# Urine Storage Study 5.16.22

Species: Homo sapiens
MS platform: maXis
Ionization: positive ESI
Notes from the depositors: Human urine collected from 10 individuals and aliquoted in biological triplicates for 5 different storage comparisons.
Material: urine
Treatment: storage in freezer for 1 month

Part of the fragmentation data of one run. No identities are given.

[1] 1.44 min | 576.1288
254.0341 (100), 415.0830 (60), 397.0711 (54), 236.0230 (52), 228.0542 (38), 210.0447 (37), 192.0336 (30), 327.1027 (28), 272.0442 (21), 174.0230 (18), 218.0140 (18), 345.1114 (17), 398.0756 (14), 353.0840 (12), 416.0861 (11), 255.0389 (11), 371.0928 (10), 105.0330 (8), 328.1046 (7), 180.0659 (7), 237.0291 (7), 309.0921 (7), 219.0152 (6), 383.0775 (6), 510.0493 (5), 340.0486 (4), 358.0647 (4)

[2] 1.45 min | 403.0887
224.0302 (100), 225.0338 (20), 105.0353 (16), 225.1087 (11), 223.1414 (10), 224.1415 (5)

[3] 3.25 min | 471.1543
223.0874 (100), 251.0946 (21), 224.0931 (14), 208.0765 (11), 363.1021 (9), 327.1244 (7), 222.0798 (6), 196.0788 (6), 310.0956 (6), 348.0948 (5)

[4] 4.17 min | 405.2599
286.0271 (100), 318.0527 (23), 258.0323 (16), 288.0239 (12), 287.0309 (11), 405.2615 (7)

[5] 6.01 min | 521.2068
233.1073 (100), 235.0988 (65), 207.0919 (61), 319.1554 (32), 234.1118 (24), 191.0729 (21), 208.0983 (16), 192.0820 (15), 249.1411 (10), 236.0998 (9), 98.0609 (8), 320.1604 (7), 210.0903 (6), 194.0987 (5), 206.0842 (5)

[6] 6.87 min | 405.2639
405.2622 (100), 403.2858 (12), 359.2241 (5)

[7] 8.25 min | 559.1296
559.1321 (100), 224.0626 (6), 557.3022 (4), 123.0443 (4)

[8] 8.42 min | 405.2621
405.2623 (100), 360.3279 (13), 293.1367 (5)

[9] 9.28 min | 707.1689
707.1691 (100), 357.0695 (7), 355.0725 (6), 359.0283 (4), 211.0907 (4), 123.0408 (4), 149.0451 (3), 253.1048 (3), 209.0819 (3), 177.0904 (3), 285.0089 (3)

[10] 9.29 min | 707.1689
707.1693 (100), 357.0687 (5), 299.0624 (3), 225.0414 (3), 355.0728 (3), 271.1200 (2), 223.0625 (2), 356.0724 (2), 431.0897 (2), 285.0102 (2), 359.0330 (2), 123.0387 (2), 301.0635 (2), 137.0570 (2), 705.3716 (2), 181.0854 (2), 361.0196 (2), 381.1937 (2), 196.1019 (2)

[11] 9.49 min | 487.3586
487.3604 (100), 193.0849 (9), 209.0821 (8), 223.0957 (6), 255.1270 (6), 283.1134 (6), 175.1100 (6), 251.1220 (6), 123.0407 (6), 139.0740 (6)

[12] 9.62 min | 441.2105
123.0422 (100), 193.0870 (67), 153.0529 (56), 195.0987 (51), 179.1044 (45), 177.0897 (43), 439.3424 (42), 121.0630 (41), 137.0542 (41), 209.0811 (40), 165.0932 (39), 237.1056 (37), 255.1218 (35), 253.1049 (33), 203.1093 (32), 181.0793 (31), 197.0811 (31), 381.1857 (31)

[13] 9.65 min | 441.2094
255.1216 (100), 123.0437 (83), 439.2358 (74), 237.1091 (60), 181.0820 (60), 253.1047 (48), 193.0831 (47), 251.1258 (47), 137.0584 (45), 277.1426 (38), 223.0924 (37), 311.1522 (37), 121.0615 (35), 295.1515 (34), 89.0599 (34), 125.0212 (33)

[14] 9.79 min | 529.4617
529.4606 (100), 527.4448 (21), 123.0397 (14), 209.0804 (10), 253.1026 (10), 137.0583 (9), 89.0591 (8), 193.0851 (7), 255.1198 (6), 279.1577 (6), 163.0742 (6), 179.1061 (6), 221.1163 (6), 177.1146 (6), 239.1375 (6), 139.0773 (5), 312.1496 (5)

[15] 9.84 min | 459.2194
457.3505 (100), 123.0410 (15), 457.3030 (9), 183.0627 (8), 253.1076 (8), 197.0776 (8), 164.0784 (8), 269.1370 (7), 237.1121 (7), 255.1171 (6), 457.2544 (6), 163.0747 (5)

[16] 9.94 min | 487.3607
487.3610 (100), 485.2673 (7), 237.1094 (7), 181.0821 (7), 197.0859 (4)

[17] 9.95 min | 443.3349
443.3339 (100), 123.0422 (11), 311.1450 (8), 235.1309 (6), 237.1090 (5), 181.0866 (4), 121.0618 (4), 441.2418 (4), 441.1980 (3), 209.0797 (3), 197.0783 (3), 195.0973 (3)

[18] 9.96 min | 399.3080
399.3065 (100), 121.0640 (13), 181.0835 (8), 123.0427 (8), 137.0615 (8), 93.0720 (8), 197.0783 (6), 397.2016 (6), 338.3449 (6), 165.0910 (5), 97.0663 (5), 263.1223 (4), 251.1215 (4)

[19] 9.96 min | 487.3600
487.3608 (100), 123.0422 (11), 179.1085 (4), 197.0776 (4), 237.1085 (4), 137.0573 (4), 89.0588 (4)

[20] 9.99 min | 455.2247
123.0415 (100), 223.0957 (84), 193.0854 (57), 211.0976 (54), 209.0811 (41), 197.0783 (38), 455.2264 (37), 121.0645 (32), 205.1253 (32), 237.1114 (30), 165.0554 (29), 295.1148 (29), 193.1186 (28), 137.0571 (28), 453.2505 (27), 179.0683 (26), 293.1374 (25), 191.0701 (25), 267.1303 (25), 269.1345 (25), 453.3543 (25), 255.1189 (24)

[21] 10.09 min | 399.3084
399.3083 (100), 209.0775 (14), 123.0422 (14), 121.0658 (10), 197.0809 (8), 111.0829 (7), 237.1090 (7), 165.0510 (6), 303.3000 (6), 235.0998 (5)

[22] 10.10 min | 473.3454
473.3462 (100), 137.0545 (11), 123.0425 (9), 197.0784 (6), 471.3265 (5), 123.0801 (5), 471.2965 (5), 267.1204 (4)

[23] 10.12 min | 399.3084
399.3089 (100), 121.0647 (12), 165.0907 (8), 123.0417 (7), 271.1513 (7), 197.0820 (6), 209.0808 (6), 237.1107 (6), 193.0840 (6), 253.1089 (5), 338.3400 (5), 251.1270 (5), 207.0968 (4), 95.0867 (4), 397.1757 (4), 397.2226 (4)

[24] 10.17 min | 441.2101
123.0422 (100), 193.0824 (46), 237.1074 (44), 221.1155 (43), 121.0634 (40), 195.0960 (38), 267.1217 (36), 235.1282 (35), 295.1509 (28), 197.0774 (27), 441.2085 (27), 251.1255 (26), 249.1183 (25), 137.0578 (25), 136.0495 (25), 177.0904 (25), 209.1196 (24), 325.1614 (23), 439.2338 (23), 293.1360 (22), 279.1281 (20), 133.0871 (20)

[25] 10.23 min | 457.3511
457.3488 (100), 255.1197 (11), 123.0411 (10), 237.1102 (10), 137.0583 (9), 181.0861 (9), 114.0670 (7), 193.0868 (7), 283.1241 (7), 241.0748 (7), 179.1053 (6), 209.0791 (6), 251.0916 (6), 455.2537 (6), 265.1462 (6), 211.0875 (6), 267.1260 (6)

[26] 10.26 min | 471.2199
209.0796 (100), 123.0417 (96), 109.0994 (59), 133.0877 (59), 179.0678 (55), 223.0934 (51), 211.0958 (50), 195.0996 (48), 237.1084 (47), 469.2841 (41), 251.1259 (40), 469.2461 (35), 267.1251 (35), 429.3305 (35), 183.0671 (33), 138.0688 (32)

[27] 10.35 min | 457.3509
457.3513 (100), 181.0828 (8), 123.0418 (7), 251.1286 (5), 209.0785 (5), 289.0580 (5), 197.0826 (4), 164.0802 (4), 137.0543 (4), 179.0696 (4), 114.0662 (3), 325.1263 (3)

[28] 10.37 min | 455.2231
123.0432 (100), 209.0808 (66), 455.2262 (66), 453.2117 (53), 195.0994 (48), 193.0824 (47), 181.0832 (46), 251.1237 (42), 197.0790 (41), 453.2484 (38), 191.0684 (38), 207.1001 (38), 224.1002 (32), 177.0913 (32), 237.1090 (28)

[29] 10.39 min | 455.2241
209.0792 (100), 123.0420 (81), 165.0544 (47), 197.0786 (40), 223.0953 (33), 181.0839 (33), 237.1074 (31), 453.3399 (29), 455.2302 (26), 251.0882 (24), 267.1227 (24), 311.1529 (23), 251.1235 (23), 365.1974 (22)

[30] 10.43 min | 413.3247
413.3233 (100), 123.0430 (14), 209.0801 (11), 237.1144 (9), 223.0930 (9), 119.0847 (8), 123.0803 (8), 121.0604 (7), 211.0959 (7), 193.0827 (7), 325.1637 (7), 153.0523 (6), 161.0905 (6), 179.0662 (6)

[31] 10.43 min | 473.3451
473.3450 (100), 181.0868 (11), 136.0525 (7), 471.3329 (6), 211.0925 (5), 255.1256 (5), 195.1005 (5), 123.0406 (5), 179.0749 (5), 343.1389 (5), 183.0639 (5), 209.0818 (4), 223.0962 (4), 177.0900 (4), 114.0669 (4)

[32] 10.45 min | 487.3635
487.3605 (100), 123.0416 (10), 197.0773 (8), 181.0861 (7), 209.0789 (6), 211.0959 (5), 255.1197 (5), 95.0857 (4), 121.0646 (3), 87.0460 (3), 471.3435 (3), 267.1281 (3)

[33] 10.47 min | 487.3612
487.3611 (100), 197.0778 (8), 123.0399 (6), 133.0883 (5), 279.1569 (5), 209.0806 (5), 485.3475 (4), 181.0811 (4), 431.2430 (4), 137.0592 (3), 223.0946 (3), 169.0866 (3), 485.2912 (3), 237.1077 (3)

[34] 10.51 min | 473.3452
473.3465 (100), 123.0423 (12), 183.0644 (8), 267.1252 (8), 114.0670 (7), 197.0783 (7), 193.0820 (6), 139.0722 (6), 137.0562 (6), 209.0777 (6), 223.0920 (6), 205.0775 (6), 471.3489 (5), 210.0800 (5), 165.0530 (5), 109.0987 (5)

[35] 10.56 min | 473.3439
473.3459 (100), 123.0406 (15), 209.0789 (9), 197.0823 (8), 251.1261 (6), 235.1290 (5), 237.1095 (5), 121.0611 (5), 179.0672 (5), 177.0858 (5)

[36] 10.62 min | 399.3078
399.3097 (100), 165.0904 (10), 121.0644 (9), 181.0834 (7), 123.0417 (7), 123.0814 (6), 197.0797 (5), 209.0800 (4), 137.0572 (4), 323.1496 (4), 121.1039 (4), 233.1917 (4), 187.1034 (4), 97.1039 (3)

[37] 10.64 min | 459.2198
457.3481 (100), 123.0416 (18), 255.1218 (6), 97.0667 (6), 181.0835 (6), 183.0618 (5), 123.0822 (5), 135.1166 (5), 325.1606 (5), 137.0646 (5), 151.0719 (4), 329.1613 (4)

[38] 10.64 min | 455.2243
123.0419 (100), 193.0844 (57), 237.1099 (43), 121.0616 (35), 453.2361 (34), 455.2285 (31), 149.0587 (28), 267.1213 (26), 181.0891 (26), 263.1689 (26), 197.0782 (25), 337.1699 (24), 209.0793 (24), 325.1561 (24), 114.0670 (23)

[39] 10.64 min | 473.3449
473.3449 (100), 123.0423 (16), 471.3272 (8), 181.0851 (7), 197.0788 (6), 137.0566 (6), 237.1091 (5), 165.0550 (5), 267.1152 (5)

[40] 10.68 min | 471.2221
123.0430 (100), 209.0807 (72), 469.3574 (54), 121.0633 (49), 153.0509 (42), 207.0954 (41), 267.1193 (40), 469.3125 (33), 239.0927 (31), 181.0849 (28), 97.0647 (27), 469.2390 (26)

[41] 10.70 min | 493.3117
493.3148 (100), 491.2886 (14), 237.1086 (11), 318.7917 (10), 123.0413 (8), 221.0818 (6), 235.1363 (6), 491.3760 (6), 363.7879 (5)

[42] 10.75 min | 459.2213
457.3501 (100), 255.1201 (13), 181.0850 (11), 123.0431 (9), 457.2881 (7), 197.0753 (7), 123.0808 (7), 457.2292 (7), 123.0109 (7), 213.1124 (6), 269.1400 (6), 193.0778 (6), 385.1785 (6), 183.0638 (5), 179.0684 (4), 329.1581 (4)

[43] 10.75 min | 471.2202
123.0440 (100), 197.0809 (83), 221.1157 (75), 181.0865 (57), 267.1188 (50), 469.2468 (49), 195.0596 (45), 209.0776 (43), 193.0825 (43), 124.0520 (42)

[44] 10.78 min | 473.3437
473.3448 (100), 209.0776 (11), 181.0870 (11), 471.3271 (10), 137.0570 (9), 123.0443 (9), 197.0775 (6), 267.1203 (6), 291.1498 (6), 123.0837 (5), 255.1225 (5)

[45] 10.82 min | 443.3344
443.3343 (100), 123.0419 (9), 181.0859 (5), 137.0583 (4), 121.0633 (4), 209.0810 (3), 311.1496 (3), 179.0694 (3), 165.0872 (3), 197.0763 (3), 114.0645 (2)

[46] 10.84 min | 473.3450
473.3452 (100), 123.0422 (13), 181.0841 (8), 255.1165 (8), 114.0643 (7), 249.1050 (7), 197.0802 (6), 193.0853 (6), 209.0772 (5), 207.0999 (5), 471.3369 (5)

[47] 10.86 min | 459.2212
457.3518 (100), 123.0414 (14), 137.0589 (12), 237.1084 (9), 181.0849 (8), 255.1210 (5), 183.0632 (5), 251.1255 (4)

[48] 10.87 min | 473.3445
473.3466 (100), 123.0438 (14), 197.0788 (10), 209.0775 (10), 181.0836 (8), 471.3259 (8), 114.0672 (6), 179.0675 (6), 417.3190 (5), 193.0855 (5)

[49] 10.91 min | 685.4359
685.4354 (100)

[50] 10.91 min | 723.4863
685.4355 (100), 686.4393 (31), 607.3914 (31), 551.3282 (28), 495.2646 (25), 663.4520 (19), 608.3943 (11), 552.3307 (11), 496.2717 (9), 664.4588 (8), 439.2039 (4)

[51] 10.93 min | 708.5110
607.3918 (100), 551.3268 (91), 495.2672 (87), 663.4512 (68), 608.3941 (45), 552.3328 (32), 496.2670 (31), 664.4585 (29), 708.5098 (23), 439.2004 (18), 553.3302 (9), 665.4651 (7), 123.0424 (7), 237.1120 (6), 440.2060 (5), 209.0777 (4), 351.1836 (4), 609.3915 (4)
